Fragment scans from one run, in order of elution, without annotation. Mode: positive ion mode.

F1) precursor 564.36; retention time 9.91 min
201.907(16)
363.871(22)
378.990(18)
399.022(36)
405.235(31)
410.745(30)
415.236(24)
433.209(36)
478.810(12)
489.467(37)
500.255(20)
503.146(88)
518.402(29)
520.301(16)
542.446(37)
545.976(100)
546.478(53)
555.371(54)

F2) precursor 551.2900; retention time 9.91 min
225.080(9)
324.120(11)
362.935(18)
395.021(32)
431.514(11)
443.359(18)
479.171(9)
489.400(12)
497.181(83)
504.996(13)
506.152(15)
515.274(76)
524.726(13)
530.592(11)
533.034(100)
534.027(22)
540.968(8)
542.323(36)

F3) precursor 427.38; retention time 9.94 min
128.853(35)
146.886(5)
249.070(3)
251.045(4)
269.027(100)
287.109(65)
297.937(3)
318.232(4)
325.290(3)
377.146(4)
380.763(16)
384.232(5)
385.202(3)
391.075(12)
392.016(8)
409.294(30)
410.082(5)
417.696(6)

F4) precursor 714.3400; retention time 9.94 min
280.273(9)
304.302(9)
378.228(11)
417.106(22)
435.140(10)
469.843(9)
500.300(100)
536.316(13)
537.211(16)
554.197(43)
564.140(85)
582.116(86)
603.523(12)
611.247(22)
621.292(62)
638.857(12)
639.388(60)
696.405(68)

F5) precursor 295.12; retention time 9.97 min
108.946(27)
123.011(22)
150.981(19)
163.012(10)
168.989(24)
173.165(14)
185.098(11)
213.049(54)
215.007(38)
217.046(40)
231.063(58)
233.224(12)
235.096(14)
241.297(17)
248.958(16)
250.045(12)
259.065(100)
277.085(99)

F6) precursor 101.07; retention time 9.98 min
58.986(63)
59.861(100)
72.946(4)
80.444(4)
82.949(36)

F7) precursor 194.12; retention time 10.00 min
58.010(8)
100.020(4)
132.131(2)
134.875(27)
138.107(4)
148.173(2)
151.976(5)
152.897(100)
166.181(3)
170.951(3)
172.958(2)
176.170(6)

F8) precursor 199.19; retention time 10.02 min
68.964(4)
69.892(4)
80.889(7)
82.942(6)
84.017(5)
94.956(4)
96.001(5)
97.033(6)
97.924(10)
106.914(4)
108.045(4)
111.110(8)
122.034(7)
157.017(7)
157.933(100)
162.981(6)
178.194(5)
181.044(31)

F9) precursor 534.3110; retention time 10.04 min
279.001(4)
324.201(3)
369.124(2)
385.108(4)
416.311(3)
472.494(3)
478.835(3)
482.808(4)
498.879(7)
500.151(11)
517.184(56)
518.191(100)
527.296(5)

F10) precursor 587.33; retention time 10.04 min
221.238(33)
239.215(34)
241.163(22)
243.085(41)
283.227(37)
287.164(26)
305.141(51)
331.221(100)
349.213(55)
393.295(26)
409.903(26)
426.488(22)
456.380(68)
499.135(83)
543.219(58)
555.370(49)
569.335(64)
578.837(42)

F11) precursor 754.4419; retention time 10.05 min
331.324(3)
350.396(4)
415.286(3)
557.083(7)
563.401(11)
605.151(8)
638.656(3)
646.370(13)
649.422(7)
655.766(18)
706.130(6)
708.782(6)
709.961(4)
711.896(5)
720.297(3)
737.264(22)
738.167(100)

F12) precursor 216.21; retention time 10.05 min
80.975(2)
94.957(3)
142.029(7)
156.028(3)
160.080(4)
170.060(5)
170.984(11)
172.990(3)
174.136(4)
174.878(9)
180.115(2)
181.138(8)
184.057(4)
188.197(7)
189.057(4)
194.853(3)
198.005(100)
198.991(62)

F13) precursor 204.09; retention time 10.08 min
84.869(6)
88.037(6)
108.948(19)
125.982(19)
158.048(26)
159.093(10)
161.929(61)
163.033(23)
168.135(27)
172.218(25)
174.060(23)
176.091(21)
180.068(22)
182.986(30)
185.898(100)
187.048(24)
191.931(12)
195.068(9)

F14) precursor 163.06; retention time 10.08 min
72.995(10)
87.106(3)
88.983(4)
90.983(38)
92.962(8)
106.872(30)
116.972(80)
119.968(3)
120.922(100)
121.882(92)
126.971(6)
133.058(3)
135.149(12)
135.852(4)
137.864(3)
138.949(3)
139.997(22)
145.080(59)

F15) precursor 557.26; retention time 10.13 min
197.155(9)
249.105(48)
276.970(54)
281.204(76)
381.240(9)
392.034(100)
409.241(9)
414.141(8)
424.235(12)
468.127(11)
502.615(32)
511.142(29)
515.477(9)
522.048(15)
526.243(10)
539.390(46)
540.020(31)
545.696(31)

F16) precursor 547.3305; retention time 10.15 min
177.069(81)
218.934(18)
220.971(100)
308.906(24)
327.169(20)
353.050(72)
397.004(25)
405.167(16)
415.192(49)
426.416(16)
441.219(19)
459.184(47)
464.558(17)
483.242(16)
485.194(15)
503.233(66)
511.283(26)
515.560(29)

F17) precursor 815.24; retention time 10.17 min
413.499(29)
424.206(18)
431.245(16)
466.945(20)
475.247(15)
619.278(16)
633.281(27)
641.027(59)
646.129(14)
683.112(24)
687.541(16)
740.155(40)
754.468(33)
776.709(13)
783.303(43)
796.530(100)
797.218(46)
800.407(30)

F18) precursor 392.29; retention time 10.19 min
148.892(100)
149.934(62)
166.923(13)
167.876(12)
194.058(3)
278.890(9)
280.008(30)
321.122(2)
339.180(3)
356.193(7)
357.112(4)
362.832(3)
374.160(7)
375.120(2)
383.063(9)

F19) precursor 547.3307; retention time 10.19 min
177.064(34)
221.049(19)
263.240(45)
265.160(24)
267.093(22)
309.150(30)
323.337(21)
353.250(28)
371.191(38)
378.182(22)
459.280(46)
460.307(28)
500.459(19)
503.204(47)
512.061(21)
515.836(22)
530.249(19)
531.147(100)

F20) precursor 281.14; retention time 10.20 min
130.896(4)
134.144(3)
149.090(5)
167.049(7)
185.220(4)
199.147(23)
200.877(3)
203.057(7)
209.101(7)
210.012(8)
217.153(21)
227.156(11)
235.036(33)
245.205(37)
249.004(8)
253.155(4)
263.057(100)
265.088(5)

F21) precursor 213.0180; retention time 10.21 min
88.031(4)
118.949(2)
163.150(3)
166.804(17)
170.021(100)
171.057(15)
171.950(2)
177.097(5)
194.149(3)
194.935(10)
195.884(2)

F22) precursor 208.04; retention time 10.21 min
118.897(18)
123.000(65)
123.966(14)
125.070(11)
134.153(15)
147.124(12)
148.909(59)
150.034(22)
163.060(9)
166.091(24)
166.967(100)
176.155(14)
178.116(24)
185.022(57)
186.984(46)
189.185(38)
190.125(64)
196.051(13)

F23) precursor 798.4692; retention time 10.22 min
287.151(3)
405.256(3)
667.371(5)
685.340(2)
744.491(4)
753.257(2)
780.413(9)
781.242(100)
789.073(3)

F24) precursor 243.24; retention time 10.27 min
127.091(6)
149.085(4)
150.858(5)
155.194(3)
165.179(2)
185.162(5)
197.239(5)
198.154(100)
201.061(8)
204.992(6)
207.078(3)
215.178(6)
220.890(4)
225.030(23)

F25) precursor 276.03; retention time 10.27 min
129.967(7)
158.982(6)
199.209(12)
215.030(3)
217.997(9)
228.906(4)
231.152(8)
234.081(5)
234.745(100)
237.972(5)
240.929(4)
246.732(10)
247.879(6)
251.922(3)
257.086(14)
258.216(20)
259.219(6)
267.253(12)

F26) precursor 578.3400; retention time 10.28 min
279.124(2)
352.086(3)
437.391(5)
454.962(5)
463.082(2)
473.391(4)
487.292(2)
495.494(3)
532.904(6)
534.063(6)
542.247(5)
542.914(8)
543.424(12)
550.533(7)
560.030(11)
560.530(4)
561.193(100)
570.750(20)

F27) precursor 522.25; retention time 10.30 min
181.861(4)
230.156(2)
262.280(2)
299.914(3)
391.315(3)
415.114(20)
433.129(100)
450.760(14)
455.144(4)
485.336(9)
486.154(9)
490.219(4)
491.427(4)
492.455(3)
495.115(3)
504.172(15)
505.709(2)
512.310(4)

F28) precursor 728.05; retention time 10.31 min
213.072(36)
391.287(32)
395.405(47)
446.089(20)
456.336(21)
481.289(29)
514.560(41)
546.313(88)
554.020(77)
562.100(38)
581.389(30)
610.338(44)
611.122(100)
676.649(26)
698.560(48)
705.849(30)
709.128(45)
713.314(86)

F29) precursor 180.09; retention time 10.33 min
87.999(26)
89.915(9)
112.045(6)
118.098(14)
120.033(5)
120.875(12)
134.002(7)
135.026(8)
138.038(7)
138.903(65)
144.946(7)
152.004(100)
161.862(41)
162.849(97)
163.935(22)

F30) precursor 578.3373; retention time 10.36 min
235.122(3)
311.238(2)
323.086(2)
324.340(3)
354.135(3)
367.973(3)
515.011(3)
542.382(2)
543.041(12)
543.600(2)
544.285(10)
556.068(2)
558.678(3)
560.655(4)
561.219(100)
562.242(78)
570.290(2)

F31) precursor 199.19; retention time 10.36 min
68.995(4)
80.977(3)
82.969(5)
84.006(3)
96.992(4)
98.070(4)
107.964(3)
111.090(5)
121.043(3)
122.135(2)
126.018(2)
141.069(4)
153.009(5)
157.162(4)
157.884(100)
163.067(2)
168.991(2)
180.977(16)

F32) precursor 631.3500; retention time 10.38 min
195.137(48)
199.029(97)
217.160(53)
242.954(79)
278.256(57)
285.253(47)
305.211(85)
309.311(44)
349.380(100)
419.192(80)
435.192(64)
455.344(49)
459.155(44)
512.432(43)
514.345(56)
585.383(67)
585.990(66)
600.240(59)

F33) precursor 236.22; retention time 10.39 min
104.915(5)
130.128(13)
135.871(4)
138.163(4)
148.949(3)
163.200(3)
176.955(10)
180.008(13)
190.164(21)
191.028(100)
194.054(15)
195.048(27)
199.935(7)
208.065(3)
208.948(3)
210.976(16)
218.101(29)
219.073(12)

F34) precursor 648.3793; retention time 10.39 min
261.065(4)
370.424(6)
452.992(6)
515.070(5)
528.119(8)
556.548(7)
570.197(4)
575.388(6)
578.143(5)
585.830(4)
589.702(4)
614.057(6)
615.327(4)
631.827(12)
632.328(26)
633.302(100)
640.843(9)
642.492(10)

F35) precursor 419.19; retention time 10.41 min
228.165(22)
239.135(89)
246.225(6)
256.802(6)
305.161(8)
337.253(8)
338.397(9)
340.145(7)
358.300(9)
359.223(12)
368.401(15)
372.822(5)
377.826(9)
382.983(37)
387.118(8)
390.975(5)
401.087(100)
410.275(8)

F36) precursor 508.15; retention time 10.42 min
159.121(9)
160.093(8)
188.140(29)
205.012(100)
258.222(10)
275.989(10)
282.125(18)
283.072(10)
285.974(10)
304.027(8)
376.176(9)
394.952(8)
457.662(17)
463.761(9)
466.808(19)
468.868(14)
470.224(18)
489.928(50)

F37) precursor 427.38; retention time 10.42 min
128.921(29)
187.058(6)
256.064(21)
268.051(11)
269.073(100)
287.195(53)
324.905(9)
364.155(10)
368.186(9)
369.108(7)
381.160(18)
385.977(7)
391.190(6)
395.137(17)
403.651(6)
409.215(68)
410.151(18)
415.090(6)

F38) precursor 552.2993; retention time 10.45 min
451.314(18)
453.361(15)
482.492(13)
485.254(44)
492.435(30)
497.337(17)
498.370(19)
499.126(89)
505.992(38)
507.038(15)
515.989(28)
516.879(81)
519.161(26)
533.019(85)
533.940(100)
534.980(72)
543.196(23)
543.818(57)

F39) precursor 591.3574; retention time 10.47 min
177.005(53)
219.094(18)
220.933(29)
223.161(23)
265.093(32)
309.116(45)
327.161(34)
352.977(63)
397.251(20)
441.329(17)
503.215(37)
529.163(20)
547.333(100)
553.660(31)
567.380(21)
573.203(40)
573.997(17)
582.399(15)

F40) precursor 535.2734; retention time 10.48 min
166.134(27)
173.094(22)
273.302(21)
350.975(21)
361.263(23)
392.303(41)
403.224(69)
425.117(18)
429.229(23)
460.157(46)
461.792(70)
482.888(39)
492.451(16)
499.305(36)
500.326(24)
517.194(100)
518.358(97)
522.600(26)

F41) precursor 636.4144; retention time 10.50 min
309.265(9)
311.285(4)
353.368(8)
459.104(6)
487.224(3)
489.135(8)
490.228(4)
490.957(3)
503.481(11)
563.538(7)
572.488(7)
573.429(8)
579.653(10)
591.255(100)
594.562(5)
600.147(11)
619.299(4)
627.509(18)

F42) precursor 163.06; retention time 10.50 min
82.908(6)
89.034(3)
90.953(15)
105.061(3)
106.960(22)
116.999(85)
119.078(3)
120.971(76)
121.845(100)
131.148(2)
135.097(20)
139.963(11)
143.004(3)
144.968(26)
146.026(3)
151.042(7)

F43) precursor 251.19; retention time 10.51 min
98.936(9)
114.986(9)
116.965(91)
135.066(13)
148.971(11)
153.926(10)
175.070(93)
177.014(13)
187.151(4)
191.190(5)
192.994(14)
195.071(6)
196.936(8)
204.964(12)
207.151(10)
209.833(14)
233.097(100)
241.967(21)

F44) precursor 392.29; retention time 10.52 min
121.045(4)
148.947(100)
149.963(77)
166.939(49)
167.994(15)
252.740(5)
261.730(6)
277.008(4)
279.062(12)
279.953(37)
335.903(5)
345.932(2)
347.199(5)
357.129(5)
369.994(6)
374.083(33)
374.931(6)
383.673(7)

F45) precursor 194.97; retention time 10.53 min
57.957(4)
88.961(5)
133.029(5)
134.921(21)
138.116(7)
149.124(3)
151.095(2)
152.968(6)
153.837(100)
159.171(4)
162.857(3)
166.031(3)
173.836(2)
176.993(17)

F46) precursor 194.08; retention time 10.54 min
58.072(2)
99.967(6)
134.975(17)
148.062(2)
151.964(9)
152.823(100)
165.976(3)
173.004(3)
176.976(4)

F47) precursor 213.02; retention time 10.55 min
87.996(10)
93.036(6)
93.936(23)
94.939(8)
118.918(32)
121.026(8)
135.005(6)
138.979(6)
152.978(7)
155.070(6)
166.829(100)
170.053(50)
171.076(6)
171.815(16)
176.958(8)
194.136(10)
195.046(84)
195.987(17)

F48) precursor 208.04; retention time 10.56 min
73.911(12)
92.926(8)
110.119(6)
126.123(15)
127.044(4)
149.087(31)
161.018(8)
162.053(23)
162.957(7)
164.996(4)
166.834(100)
172.075(8)
175.955(4)
184.828(31)
187.186(10)
190.119(20)
191.093(13)
193.034(8)

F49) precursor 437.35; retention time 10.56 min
287.138(9)
309.179(3)
317.175(2)
321.078(3)
332.811(3)
367.152(3)
372.702(2)
383.900(3)
390.697(9)
391.222(14)
392.016(100)
398.821(4)
414.941(8)
418.994(13)
420.697(9)
426.693(4)
428.067(3)
428.783(14)

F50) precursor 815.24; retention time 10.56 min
292.991(52)
557.127(22)
628.152(66)
668.333(5)
704.503(42)
756.951(28)
757.707(38)
778.908(38)
784.274(100)

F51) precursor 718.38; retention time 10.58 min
359.200(18)
385.204(19)
433.325(25)
450.111(27)
463.084(32)
474.196(33)
529.644(29)
544.258(21)
559.747(44)
563.416(39)
586.301(35)
587.479(26)
618.421(39)
649.317(67)
671.973(36)
685.015(56)
695.491(100)
700.391(55)

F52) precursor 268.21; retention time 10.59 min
136.102(30)
137.056(11)
137.992(10)
142.149(12)
173.030(14)
186.088(42)
187.033(10)
193.236(8)
206.220(13)
212.012(8)
222.764(87)
225.960(7)
227.003(57)
232.008(34)
234.874(6)
250.096(100)
251.064(76)
253.034(7)

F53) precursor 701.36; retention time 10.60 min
415.314(21)
455.093(18)
488.285(31)
542.761(27)
546.307(66)
554.451(49)
587.583(34)
615.879(14)
626.459(41)
629.251(17)
631.226(27)
657.711(31)
664.740(34)
673.691(14)
679.441(54)
682.424(19)
683.265(96)
692.426(100)

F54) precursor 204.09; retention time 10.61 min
117.044(11)
122.068(25)
144.109(13)
148.082(24)
151.035(11)
158.107(50)
160.836(16)
162.098(23)
162.979(42)
167.990(51)
168.930(13)
176.224(32)
180.017(20)
183.021(40)
183.821(29)
186.052(100)
187.014(39)
188.905(10)

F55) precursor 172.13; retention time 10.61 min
88.978(16)
89.905(10)
125.857(17)
130.089(4)
130.854(3)
150.849(3)
153.975(11)
154.977(100)

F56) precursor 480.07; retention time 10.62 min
185.086(27)
259.107(25)
321.303(31)
329.122(17)
359.256(25)
365.077(24)
370.221(24)
375.382(39)
402.477(21)
408.483(34)
418.300(23)
427.235(18)
445.207(18)
449.215(59)
456.205(30)
461.037(100)
462.101(65)
463.094(49)

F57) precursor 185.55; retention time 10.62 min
120.840(5)
122.875(5)
126.040(2)
128.952(3)
139.049(8)
140.893(36)
142.813(9)
149.058(18)
152.923(22)
165.090(3)
167.022(100)
168.071(34)
169.934(8)

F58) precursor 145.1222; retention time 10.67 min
68.890(2)
71.005(12)
73.045(3)
82.906(11)
84.990(7)
97.021(10)
99.013(24)
100.071(3)
103.033(3)
103.856(100)
108.952(21)
116.081(3)
117.120(6)
122.002(6)
123.885(6)
125.087(18)
127.004(66)
127.915(6)

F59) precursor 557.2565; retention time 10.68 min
259.114(17)
317.214(7)
389.240(27)
395.150(100)
401.325(17)
447.310(73)
448.456(12)
474.985(56)
476.350(15)
485.256(7)
488.070(13)
515.212(15)
516.536(11)
517.590(12)
518.991(8)
521.288(21)
522.270(8)
539.462(17)

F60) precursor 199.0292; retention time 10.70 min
68.960(28)
78.946(11)
80.893(20)
82.941(48)
92.988(23)
94.934(27)
95.931(10)
97.072(47)
99.993(14)
106.986(31)
110.997(22)
113.966(21)
121.066(32)
125.060(12)
157.962(100)
163.024(12)
180.186(9)
180.999(26)

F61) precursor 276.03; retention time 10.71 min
137.949(3)
172.049(2)
195.088(5)
197.152(3)
204.249(10)
217.090(5)
220.048(9)
228.989(10)
232.150(7)
233.875(2)
234.887(100)
257.244(24)
258.035(11)
258.740(22)
266.762(6)

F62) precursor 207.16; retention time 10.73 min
113.148(3)
117.095(10)
122.957(8)
125.121(3)
128.859(5)
130.987(100)
133.165(4)
147.046(14)
149.036(6)
150.858(4)
161.050(7)
165.045(9)
165.983(5)
174.919(3)
178.967(7)
186.169(3)
188.967(44)
197.910(4)

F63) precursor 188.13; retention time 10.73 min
131.000(2)
151.902(3)
153.149(4)
161.036(4)
166.962(2)
170.157(22)
170.993(100)
175.793(10)
176.955(6)
178.975(7)
186.176(2)

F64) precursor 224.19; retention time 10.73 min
93.103(3)
120.962(6)
140.073(3)
147.132(3)
156.093(3)
163.037(10)
164.054(28)
164.870(41)
177.033(3)
178.027(27)
180.117(2)
182.172(2)
182.957(26)
187.900(2)
200.822(2)
206.067(9)
206.973(100)
215.192(5)

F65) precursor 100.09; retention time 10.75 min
56.922(23)
57.943(76)
58.917(5)
69.881(11)
83.119(100)

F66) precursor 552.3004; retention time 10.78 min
336.989(17)
389.022(32)
391.044(18)
411.048(34)
427.470(18)
428.829(37)
429.336(25)
451.077(21)
453.317(16)
480.667(16)
481.215(26)
499.075(86)
516.233(44)
517.022(32)
533.177(21)
534.049(58)
534.775(100)
543.640(18)

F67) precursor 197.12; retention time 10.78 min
107.011(4)
133.100(2)
135.053(61)
161.009(14)
179.016(100)

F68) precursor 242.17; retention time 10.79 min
121.949(5)
140.952(11)
146.119(10)
154.878(5)
171.203(9)
184.120(6)
186.122(24)
188.230(15)
196.095(29)
196.806(34)
200.049(28)
200.764(100)
203.123(5)
207.219(5)
210.144(29)
224.117(13)
225.110(77)
233.034(30)

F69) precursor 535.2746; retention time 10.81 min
229.061(44)
337.147(24)
345.117(27)
422.790(100)
445.180(45)
476.363(95)
479.915(29)
488.871(23)
494.081(51)
496.792(48)
499.398(90)
502.574(51)
503.102(81)
507.164(35)
512.808(56)
513.928(22)
517.036(90)
518.368(26)

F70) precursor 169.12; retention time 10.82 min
108.946(17)
110.975(100)
123.059(6)
127.004(11)
127.852(5)
132.908(7)
136.932(9)
141.033(6)
150.965(38)
152.006(3)
159.887(4)

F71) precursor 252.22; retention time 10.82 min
117.143(6)
118.121(5)
131.064(8)
169.041(3)
175.065(3)
175.955(3)
192.885(5)
206.182(3)
207.037(100)
210.966(11)
234.030(14)
234.747(16)

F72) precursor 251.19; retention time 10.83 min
99.063(3)
100.991(3)
117.009(100)
134.916(10)
139.067(3)
173.041(4)
174.930(62)
187.120(8)
193.144(8)
195.165(3)
204.782(4)
209.917(3)
215.271(3)
218.982(3)
223.185(7)
233.109(79)
240.733(5)
245.147(3)

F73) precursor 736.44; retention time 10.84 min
272.163(4)
349.107(10)
437.463(5)
469.700(4)
479.491(5)
488.315(6)
512.439(13)
569.198(6)
570.951(4)
646.052(5)
654.621(4)
657.243(9)
670.177(4)
682.012(4)
685.916(6)
718.704(33)
719.226(100)
721.448(4)

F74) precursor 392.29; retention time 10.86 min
148.950(100)
149.962(47)
166.915(21)
167.955(9)
240.950(3)
261.108(22)
261.809(13)
278.990(18)
280.116(38)
328.029(2)
339.012(4)
347.064(3)
356.085(11)
356.904(5)
373.992(18)
375.068(3)
383.081(3)
386.313(5)

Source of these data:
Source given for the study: sea water
Instrument: TSQ Vantage (Thermo Scientific)
Method: reverse phase LC, TSQ Vantage SRM, ESI
Material: surface seawater
Setting: coastal bay, surface water
Data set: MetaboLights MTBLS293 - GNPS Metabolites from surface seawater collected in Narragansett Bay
